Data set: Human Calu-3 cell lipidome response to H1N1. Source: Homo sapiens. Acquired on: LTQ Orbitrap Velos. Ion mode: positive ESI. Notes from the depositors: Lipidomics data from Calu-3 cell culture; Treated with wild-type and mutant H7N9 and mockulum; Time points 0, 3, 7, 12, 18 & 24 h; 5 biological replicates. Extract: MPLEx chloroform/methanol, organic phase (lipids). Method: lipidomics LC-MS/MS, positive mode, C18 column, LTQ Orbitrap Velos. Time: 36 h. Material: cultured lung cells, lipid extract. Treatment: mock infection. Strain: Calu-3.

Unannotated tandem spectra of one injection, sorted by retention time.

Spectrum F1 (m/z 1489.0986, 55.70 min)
strong (>30%): 603.567 604.593 718.606 744.611 745.586 770.663
medium (5-30%): 719.686 732.662 771.630 784.685 785.687
weak (<5%): 605.760 733.716 901.796 902.777 953.750 969.642 1430.213

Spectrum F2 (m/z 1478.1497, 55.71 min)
strong (>30%): 718.599 760.592
medium (5-30%): 692.618 719.622 732.552 733.636 744.568 758.608 759.816 774.621 786.588 943.629
weak (<5%): 706.574 720.579 734.665 745.642 761.676 901.729 1418.610 1419.292

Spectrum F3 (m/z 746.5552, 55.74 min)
strong (>30%): 184.037 604.629 605.587
medium (5-30%): 185.024 603.691
weak (<5%): 186.058 606.235

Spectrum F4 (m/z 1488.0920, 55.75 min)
strong (>30%): 603.538 718.609 744.545 770.634
medium (5-30%): 719.627 732.713 768.629 769.789 784.669 901.647 953.805 1429.197
weak (<5%): 745.635 758.708 771.374 927.842 953.200

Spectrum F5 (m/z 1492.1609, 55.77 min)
strong (>30%): 718.609 774.643
medium (5-30%): 719.627 732.627 744.621 760.646 788.646 957.751 1433.317
weak (<5%): 706.729 733.665 734.648 745.790 746.610 747.645 748.796 758.743 759.677 771.565 772.745 775.667 786.714 901.723 943.687

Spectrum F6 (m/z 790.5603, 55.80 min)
strong (>30%): 184.107 605.631 649.547 731.574 747.521
medium (5-30%): 186.022 499.358 503.338 667.545 772.823
weak (<5%): 477.265 526.888 612.014 692.729 748.143

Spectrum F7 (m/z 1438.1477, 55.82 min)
strong (>30%): 718.618 719.613 720.606
medium (5-30%): 732.634 733.629 901.657 902.647
weak (<5%): 734.586 903.737 1378.209 1379.138

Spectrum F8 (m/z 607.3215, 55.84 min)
strong (>30%): 279.167 280.120 336.247 337.188 495.300 551.304
medium (5-30%): 222.997 224.079 241.023 242.063 243.126 271.196 272.218 273.269 281.160 297.124 298.146 299.204 335.199 343.129 344.175 345.126 354.329 355.233 400.231 401.283 438.133 439.281 494.228 550.334
weak (<5%): 160.075 216.177 225.183 244.197 353.198 493.384

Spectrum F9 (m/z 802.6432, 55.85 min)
strong (>30%): 183.983
medium (5-30%): 185.030 186.019 460.191 490.500 565.653 619.680 704.654 743.575 744.723
weak (<5%): 309.959 450.309 491.526 516.219 534.677 604.257

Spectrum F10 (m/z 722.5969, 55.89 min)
strong (>30%): 184.073
medium (5-30%): 185.077 186.077
weak (<5%): 125.000

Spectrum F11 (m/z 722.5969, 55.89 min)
strong (>30%): 184.061 185.061
medium (5-30%): 186.033

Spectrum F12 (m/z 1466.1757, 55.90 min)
strong (>30%): 720.657 721.637 722.620 744.657 745.643 746.653
medium (5-30%): 718.634 719.648 734.663 735.682 736.632 747.755 748.620 758.630 759.636 760.750 928.755 929.791 1407.167
weak (<5%): 732.705 733.683 903.695 904.668 905.694 927.731 1406.103

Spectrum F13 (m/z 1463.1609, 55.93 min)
strong (>30%): 718.640 719.620 720.618 744.596 745.607
medium (5-30%): 733.705 734.655 746.611 758.692 759.617 927.629 1405.195
weak (<5%): 732.614 901.623 902.647 903.665 928.644 1404.279

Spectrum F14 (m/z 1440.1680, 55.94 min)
strong (>30%): 720.641 721.644
medium (5-30%): 718.662 719.651 722.662 734.671 903.729
weak (<5%): 732.756 733.704 735.727 901.750 902.734 1380.095 1381.167

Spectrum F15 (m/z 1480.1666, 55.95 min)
strong (>30%): 719.604 720.616 760.630 761.609
medium (5-30%): 718.622 721.628 733.647 734.650 735.714 744.707 745.631 758.667 759.707 762.608 774.633 775.651 943.700 944.715 1420.208 1421.208
weak (<5%): 722.621 732.658 736.684 746.632 772.574 773.705 903.798

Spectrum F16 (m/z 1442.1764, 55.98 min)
strong (>30%): 720.660 721.617 722.592
medium (5-30%): 719.887 734.749 735.683 736.592 903.742 904.661
weak (<5%): 723.638 905.619 1382.193 1383.081

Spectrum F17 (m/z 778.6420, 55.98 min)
strong (>30%): 184.073 185.077 186.077
medium (5-30%): 187.082
weak (<5%): 138.988 169.836 328.867 333.305 362.203 386.268 413.474 415.426 426.401 434.210 464.331 478.518 614.837 637.507

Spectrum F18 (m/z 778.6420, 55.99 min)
strong (>30%): 183.961 390.280 392.323 637.666 719.503 760.628
medium (5-30%): 185.119 186.115 186.976 354.425 389.367 391.211 393.424 464.353 465.448 468.325 469.389 478.251 490.876 518.498 593.658 646.036 680.759 770.081
weak (<5%): 363.343 462.488 484.313 632.705

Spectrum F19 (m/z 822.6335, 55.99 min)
strong (>30%): 184.041 763.567
medium (5-30%): 556.504 639.558
weak (<5%): 185.946 262.171 508.547 535.927 616.718 724.701 764.480

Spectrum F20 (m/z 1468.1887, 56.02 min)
strong (>30%): 720.585 721.617 722.614 746.579 747.617 748.592
medium (5-30%): 723.613 724.591 734.633 735.621 736.624 744.618 745.631 759.652 760.644 761.636 762.684 904.635 905.724 929.782 930.663 931.612 1408.282 1409.244
weak (<5%): 737.735 749.697 758.720 806.756 903.789 928.744

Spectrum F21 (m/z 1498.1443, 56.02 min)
strong (>30%): 184.073
medium (5-30%): 104.107 185.077 186.077 198.088 464.350 1297.382
weak (<5%): 125.000 157.999 325.931 496.772 637.582 687.695 964.445 991.506 1238.597 1260.503 1268.710 1337.124

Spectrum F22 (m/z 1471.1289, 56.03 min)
strong (>30%): 184.073
medium (5-30%): 185.076 186.077 198.089 464.349 1268.837 1297.494
weak (<5%): 104.107 107.089 107.869 250.291 282.837 330.371 358.677 368.765 377.349 402.341 628.846 658.445 669.194 811.062 857.227 1124.045 1263.272 1389.295

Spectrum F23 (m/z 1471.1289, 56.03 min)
strong (>30%): 720.657 721.976 722.656 747.575 748.732 749.701 750.731 1110.996 1111.892
medium (5-30%): 364.399 505.361 629.429 723.615 724.655 725.821 726.628 732.722 734.277 734.912 735.689 736.722 738.020 738.728 745.647 746.634 751.998 762.864 764.686 842.627 904.969 1049.878 1091.019 1112.519 1442.071
weak (<5%): 933.156 1125.259

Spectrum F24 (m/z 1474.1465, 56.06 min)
strong (>30%): 730.683 1113.349 1114.122
medium (5-30%): 513.420 537.512 718.727 720.673 726.900 734.982 742.716 744.758 753.710 754.603 756.646 758.743 764.881 845.870 927.783 1103.137 1112.355 1415.268 1423.069
weak (<5%): 311.975 732.744 752.741 772.006 874.790 913.717 935.719 953.578 1100.529 1204.396 1441.158

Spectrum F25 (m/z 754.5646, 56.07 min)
strong (>30%): 364.232 365.335 366.232 390.397 736.563
medium (5-30%): 389.336 391.301 464.457 613.473 695.516 735.653
weak (<5%): 359.302 440.370 466.559 537.675 634.393 635.047 656.753 711.629 724.078 737.342

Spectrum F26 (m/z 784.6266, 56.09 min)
strong (>30%): 183.994 725.506
medium (5-30%): 601.601 660.696
weak (<5%): 184.919 522.221 537.517 661.523 726.484

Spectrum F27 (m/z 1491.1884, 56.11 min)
strong (>30%): 720.617 744.604 745.600 746.623 747.638 770.652
medium (5-30%): 721.625 734.655 758.597 759.596 760.643 771.592 784.670 927.753 928.709 1431.136
weak (<5%): 735.629 761.693 785.691 903.730 929.691 930.747 953.753 954.713 1432.290

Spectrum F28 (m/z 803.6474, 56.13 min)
strong (>30%): 184.073
medium (5-30%): 185.077 186.078
weak (<5%): 112.047 125.000 183.940 210.165 411.206 626.391 774.586

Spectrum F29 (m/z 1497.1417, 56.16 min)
strong (>30%): 720.591 721.633 722.737 747.645 748.633 749.699 775.724 776.703 1124.326 1136.675 1137.701
medium (5-30%): 723.716 734.771 735.710 744.348 746.683 750.696 753.621 760.636 762.634 763.900 764.646 774.661 777.613 789.714 833.857 904.485 932.906 933.889 958.831 1125.195 1126.140 1138.474 1215.818 1437.160 1438.177

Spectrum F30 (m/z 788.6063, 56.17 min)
strong (>30%): 184.079
medium (5-30%): 185.085 186.029 603.005 603.624
weak (<5%): 198.118 504.402 506.437 580.816 605.693 728.867 752.631
